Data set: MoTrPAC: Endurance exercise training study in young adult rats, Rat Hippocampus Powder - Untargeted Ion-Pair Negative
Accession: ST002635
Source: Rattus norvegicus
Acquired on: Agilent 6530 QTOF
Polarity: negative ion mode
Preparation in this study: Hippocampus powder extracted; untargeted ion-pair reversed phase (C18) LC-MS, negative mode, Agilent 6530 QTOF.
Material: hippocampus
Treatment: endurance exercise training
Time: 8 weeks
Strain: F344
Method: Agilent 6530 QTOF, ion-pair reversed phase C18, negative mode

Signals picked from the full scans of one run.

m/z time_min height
536.096 7.00 1.7e4
574.026 7.00 5.6e3
462.033 7.00 5.5e3
774.095 7.17 6.4e4
892.121 7.17 1.5e4
796.076 7.17 1.3e4
906.136 7.17 5.5e3
969.186 7.17 5.2e3
662.103 7.20 3.8e5
540.054 7.20 2.2e5
834.115 7.20 1.0e4
932.633 7.20 5.7e3
993.657 7.22 5.8e4
760.078 7.22 4.4e4
744.105 7.22 2.4e4
684.084 7.22 2.0e4
1004.648 7.22 1.2e4
662.605 7.22 1.0e4
762.028 7.22 7.8e3
562.036 7.23 8.3e3
644.039 7.25 6.5e3
725.097 7.28 8.6e3
782.061 7.28 6.3e3
747.080 7.28 5.0e3
985.153 7.30 2.9e4
922.131 7.30 1.9e4
1007.135 7.32 1.5e4
944.114 7.32 6.4e3
582.074 7.33 6.7e3
146.966 7.40 9.3e3
459.031 7.51 5.1e3
259.023 7.73 6.7e3
519.053 7.75 9.6e3
583.059 7.86 2.0e4
493.027 7.88 1.8e4
515.009 7.88 6.5e3
839.043 7.88 5.2e3
449.058 7.88 5.0e3
647.065 7.90 1.2e5
669.046 7.90 1.9e4
323.029 7.90 1.8e4
971.100 7.90 1.4e4
993.083 7.90 1.3e4
605.040 7.90 5.2e3
1015.064 7.91 9.2e3
408.007 7.91 9.1e3
345.011 7.91 7.8e3
146.966 7.93 1.0e4
1034.061 7.98 6.2e3
1056.041 7.98 5.2e3
686.038 8.00 3.2e4
671.028 8.00 2.9e4
979.948 8.00 1.1e4
1049.069 8.00 5.0e3
732.028 8.01 1.4e4
1080.050 8.01 1.4e4
1102.031 8.01 6.7e3
695.038 8.03 3.8e4
711.051 8.03 3.3e4
1095.060 8.03 2.9e4
1132.050 8.03 1.3e4
1059.072 8.03 7.2e3
1090.093 8.03 5.3e3
146.966 8.23 9.5e3
61.989 8.40 5.7e3
1169.122 8.48 5.0e3
1078.136 8.50 1.1e4
444.029 8.50 7.2e3
510.062 8.50 6.6e3
1086.150 8.50 5.4e3
1062.164 8.51 1.5e5
715.101 8.51 8.7e4
1064.168 8.51 1.8e4
409.052 8.51 1.1e4
1062.666 8.51 9.2e3
1073.656 8.51 5.7e3
791.088 8.51 5.4e3
346.056 8.53 2.7e5
708.138 8.53 9.8e3
1055.200 8.53 6.6e3
693.120 8.55 1.9e6
1040.184 8.55 8.1e5
565.167 8.55 2.6e4
445.981 8.55 2.5e4
59.960 8.55 9.4e3
1063.166 8.58 5.7e4
428.059 8.58 2.6e4
888.632 8.58 5.4e3
737.082 8.60 7.9e3
1073.155 8.60 7.1e3
1084.146 8.61 4.3e4
431.034 8.61 2.1e4
450.041 8.61 5.3e3
800.078 8.63 1.0e4
546.064 8.63 6.3e3
1169.123 8.65 5.8e3
146.966 8.75 9.5e3
61.989 8.85 5.4e3
980.188 8.98 7.9e3
958.207 9.01 1.1e4
655.108 9.01 1.1e4
611.146 9.05 1.2e6
711.070 9.05 6.2e3
633.127 9.09 7.7e4
554.123 9.11 6.0e3
649.096 9.13 6.3e3
822.180 9.21 1.2e4
844.161 9.21 5.4e3
536.068 9.24 9.5e3
146.966 9.26 7.5e3
846.158 9.28 1.1e4
824.176 9.28 5.7e3
1057.193 9.28 5.6e3
982.992 9.29 4.5e5
980.017 9.29 4.0e5
613.140 9.29 1.4e5
1051.946 9.29 1.0e4
635.122 9.29 7.8e3
1038.024 9.29 5.1e3
698.118 9.31 1.0e4
837.087 9.31 7.0e3
815.107 9.31 6.0e3
689.048 9.31 5.4e3
604.070 9.33 1.1e5
1192.107 9.33 1.3e4
626.052 9.33 8.9e3
599.194 9.33 7.2e3
565.048 9.34 2.6e5
587.030 9.34 2.3e4
1170.124 9.34 2.2e4
1179.194 9.34 5.9e3
133.014 9.34 5.8e3
1175.068 9.34 5.1e3
1131.102 9.36 2.9e4
1153.084 9.36 1.0e4
1054.017 9.36 6.1e3
1172.129 9.38 5.4e4
1194.111 9.38 1.7e4
706.000 9.38 6.2e3
762.078 9.39 1.6e4
784.060 9.39 9.9e3
801.100 9.39 6.4e3
1095.044 9.39 5.8e3
606.075 9.41 5.7e5
628.057 9.41 2.4e4
803.104 9.43 3.3e4
825.086 9.44 1.8e4
535.038 9.44 5.9e3
1022.110 9.46 5.4e3
302.099 9.48 5.7e3
562.084 9.51 1.2e4
371.071 9.53 1.0e5
568.101 9.53 5.6e4
765.130 9.53 1.4e4
393.053 9.53 1.3e4
584.069 9.53 8.6e3
174.041 9.54 3.5e4
588.075 9.54 3.2e4
787.113 9.54 2.1e4
590.083 9.54 1.8e4
785.104 9.54 1.3e4
809.094 9.54 1.0e4
1006.123 9.54 9.9e3
781.097 9.54 7.2e3
807.086 9.54 6.1e3
984.141 9.54 5.3e3
755.093 9.63 7.2e3
580.046 9.64 1.2e4
1139.117 9.64 1.2e4
1117.134 9.64 1.2e4
643.042 9.64 8.0e3
1161.098 9.64 6.6e3
558.064 9.66 1.6e5
382.100 9.66 7.4e3
525.019 9.66 7.1e3
788.067 9.66 6.8e3
1001.089 9.68 1.6e4
665.068 9.68 1.4e4
1023.070 9.68 9.9e3
1045.053 9.68 5.9e3
442.017 9.71 2.6e4
885.041 9.71 1.1e4
907.022 9.71 7.0e3
402.995 9.73 6.1e3
862.018 9.79 5.9e3
507.140 9.79 5.2e3
742.068 9.81 6.3e4
840.035 9.81 2.0e4
620.020 9.81 6.5e3
784.067 9.83 1.5e4
762.086 9.83 1.4e4
194.928 9.83 6.3e3
686.100 9.84 2.6e4
1124.063 9.84 8.2e3
664.119 9.86 5.1e5
1026.096 9.86 2.2e4
1082.064 9.86 8.4e3
96.961 9.86 5.3e3
1004.113 9.88 5.1e4
1113.128 9.88 5.4e3
678.985 9.89 7.1e4
338.989 9.89 6.0e4
1091.147 9.89 2.9e4
1040.963 9.89 1.9e4
700.967 9.89 1.7e4
766.019 9.91 2.0e5
1127.996 9.91 2.9e4
572.080 9.91 2.7e4
1193.048 9.91 2.4e4
1106.015 9.91 2.4e4
788.001 9.91 2.3e4
1149.980 9.91 7.0e3
772.038 9.91 6.3e3
426.023 9.96 1.2e5
853.053 9.96 7.4e4
796.029 9.96 1.4e4
511.000 9.96 9.1e3
448.005 9.96 7.6e3
708.997 9.96 4.9e3
875.034 9.98 1.5e4
748.010 9.98 1.4e4
780.035 9.98 6.3e3
809.983 9.98 5.6e3
640.032 10.01 7.5e3
191.020 10.06 9.4e3
678.985 10.21 5.2e3
740.188 10.24 1.0e4
422.088 10.29 7.2e3
146.966 10.31 8.1e3
61.989 10.31 6.5e3
683.166 10.36 6.8e3
1021.176 10.38 5.4e3
673.120 10.39 1.5e4
615.140 10.39 1.1e4
388.061 10.39 7.8e3
593.158 10.39 7.5e3
347.048 10.39 6.1e3
289.068 10.39 5.3e3
410.043 10.39 5.1e3
941.212 10.39 4.9e3
607.175 10.41 4.6e5
629.157 10.41 4.4e5
303.084 10.41 4.2e5
955.229 10.41 1.4e5
651.138 10.41 7.5e4
285.073 10.41 7.3e4
977.210 10.41 7.0e4
325.066 10.41 2.7e4
999.192 10.41 1.7e4
971.197 10.41 1.3e4
645.124 10.41 1.2e4
993.179 10.41 7.2e3
403.009 10.41 6.3e3
667.107 10.41 5.3e3
949.212 10.43 5.7e3
933.246 10.43 5.3e3
1114.212 10.48 5.9e3
788.139 10.49 2.1e4
766.157 10.49 8.9e3
462.067 10.51 2.7e4
687.107 10.51 9.1e3
810.121 10.51 5.9e3
925.141 10.53 7.8e3
691.276 10.54 6.0e4
484.049 10.54 2.4e4
408.130 10.54 2.2e4
345.134 10.54 1.3e4
713.257 10.54 8.4e3
852.173 10.54 7.6e3
445.059 10.54 7.3e3
947.122 10.54 6.6e3
969.104 10.54 6.1e3
430.112 10.56 6.9e3
427.138 10.56 6.3e3
579.027 10.64 2.4e4
601.009 10.64 5.6e3
686.141 10.66 1.8e4
708.123 10.66 6.4e3
146.966 10.67 1.3e4
784.149 10.72 3.5e4
991.209 10.72 1.7e4
806.131 10.72 1.1e4
1013.190 10.72 7.0e3
663.113 10.82 2.1e4
320.062 10.82 1.4e4
685.095 10.82 8.3e3
432.126 10.82 5.5e3
849.039 10.84 1.3e4
871.022 10.86 6.3e3
505.988 10.87 3.1e4
527.971 10.87 9.4e3
130.944 11.21 8.5e3
326.193 11.24 2.4e4
1124.085 11.26 7.5e3
1071.174 11.27 8.0e4
1093.156 11.27 3.4e4
1115.137 11.27 1.5e4
1159.101 11.27 5.7e3
1137.120 11.29 9.3e3
124.984 11.31 1.7e4
766.104 11.36 1.8e5
788.085 11.37 5.2e4
980.016 11.37 1.8e4
810.067 11.37 1.4e4
895.043 11.37 1.4e4
873.062 11.37 1.4e4
1149.975 11.37 5.3e3
1064.999 11.39 7.8e3
808.117 11.47 9.2e3
212.979 11.67 6.4e3
402.298 11.91 9.1e3
399.323 11.91 7.9e3
980.016 13.12 1.3e5
982.991 13.14 2.0e5
59.014 13.45 6.8e3
473.218 13.47 1.9e4
558.328 13.47 5.3e3
448.173 13.64 5.5e3
277.180 13.67 5.2e3
362.158 13.69 5.1e3
537.343 13.75 6.4e3
542.333 13.77 3.5e5
61.989 13.77 1.4e5
146.966 13.77 1.2e4
141.017 13.77 5.6e3
515.314 13.77 5.3e3
539.358 13.79 2.8e5
1019.702 13.79 1.4e4
621.361 13.79 6.1e3
470.248 14.28 1.3e4
265.141 14.38 1.7e4
529.337 14.38 7.2e3
297.144 14.43 4.8e4
561.341 14.43 1.5e4
552.070 14.43 5.9e3
382.119 14.45 9.9e3
146.962 14.45 9.6e3
467.095 14.45 6.1e3
637.045 14.45 6.1e3
722.019 14.45 5.1e3
982.963 14.48 1.4e4
979.989 14.48 8.2e3
982.991 14.58 1.8e4
980.016 14.58 1.1e4
146.965 14.58 9.3e3
124.984 14.60 1.1e4
566.101 14.60 8.3e3
481.298 14.60 8.3e3
313.168 14.60 8.2e3
651.078 14.60 7.4e3
736.055 14.60 6.1e3
906.012 14.60 5.7e3
821.033 14.60 5.2e3
361.182 14.63 8.4e3
311.169 14.65 1.3e5
575.373 14.65 3.6e4
396.146 14.65 2.1e4
481.123 14.65 1.1e4
623.344 14.65 6.3e3
645.325 14.65 5.0e3
389.309 14.65 5.0e3
301.166 14.67 9.8e3
393.171 14.67 8.7e3
953.447 14.67 6.6e3
481.258 14.72 5.7e3
643.289 14.73 1.7e4
619.290 14.75 3.0e5
704.267 14.75 4.4e4
701.293 14.75 1.9e4
789.244 14.75 1.6e4
874.222 14.75 9.9e3
959.199 14.75 6.0e3
568.268 14.77 9.6e4
653.246 14.77 2.1e4
1188.564 14.77 5.7e3
760.205 14.77 5.0e3
675.227 14.78 7.7e3
808.598 14.78 6.8e3
590.250 14.78 6.2e3
522.304 14.78 5.3e3
325.160 14.83 1.3e5
589.345 14.83 2.8e4
410.131 14.83 1.6e4
495.103 14.83 8.4e3
407.157 14.83 6.4e3
293.158 14.85 8.4e3
868.455 14.85 7.3e3
665.045 14.85 5.4e3
124.975 14.88 1.0e4
580.074 14.88 6.3e3
552.289 14.88 5.8e3
496.276 14.88 4.9e3
59.010 14.90 5.8e3
578.290 14.90 5.3e3
972.298 14.92 9.8e3
524.239 14.93 1.1e5
609.210 14.93 2.4e4
606.236 14.93 1.0e4
694.181 14.93 9.0e3
850.406 14.93 7.0e3
